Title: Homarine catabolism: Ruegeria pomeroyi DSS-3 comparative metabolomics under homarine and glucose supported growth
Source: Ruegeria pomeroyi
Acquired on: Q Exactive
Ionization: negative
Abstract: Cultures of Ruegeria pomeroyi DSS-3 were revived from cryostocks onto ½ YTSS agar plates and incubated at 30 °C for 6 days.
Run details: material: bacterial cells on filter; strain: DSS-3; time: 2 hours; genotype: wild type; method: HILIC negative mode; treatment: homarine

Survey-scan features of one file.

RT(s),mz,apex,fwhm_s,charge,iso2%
1003,213.3088,3.2e4,10,-,-
1003,284.4136,4.1e4,13,-,-
1003,115.0025,3.6e4,32,-,-
1003,226.8211,3.5e4,7,-,-
1003,473.2828,3.4e4,25,-,-
1004,855.2539,3.9e4,16,-,-
1005,112.9361,5.3e4,10,-,-
1006,61.0046,3.5e4,4,-,-
1006,183.0669,3.4e4,10,-,-
1009,156.9388,3.2e4,15,-,-
1010,226.8175,3.5e4,10,-,-
1011,134.9809,3.9e4,82,-,-
1013,184.0622,6.7e4,18,-,-
1013,122.9664,6.6e4,67,-,-
1013,191.0932,5.6e4,17,-,-
1013,164.0820,4.9e4,12,-,-
1013,196.0623,4.7e4,9,-,-
1013,147.0302,4.2e4,25,-,-
1014,143.9145,3.8e4,9,-,-
1014,61.0089,3.2e4,13,-,-
1017,75.9933,7.0e4,121,-,-
1017,61.0271,3.5e4,8,-,-
1018,652.2118,3.4e4,9,-,-
1019,67.0289,6.6e4,29,-,-
1019,228.0887,5.4e4,24,-,-
1019,151.0615,4.6e4,12,-,-
1019,120.0192,3.7e4,23,-,-
1019,174.0776,3.6e4,23,-,-
1019,162.0300,3.1e4,7,-,-
1019,88.9868,3.1e4,15,-,-
1022,77.9683,3.2e4,11,-,-
1023,61.0021,9.5e4,13,-,-
1023,61.0148,4.4e4,8,-,-
1024,98.9656,3.3e4,7,-,-
1025,61.0360,9.4e4,19,-,-
1025,214.0812,9.3e4,38,-,-
1025,214.9332,5.8e4,22,-,-
1025,71.0126,3.7e4,9,-,-
1025,206.9518,3.4e4,14,-,-
1026,105.9348,4.4e4,35,-,-
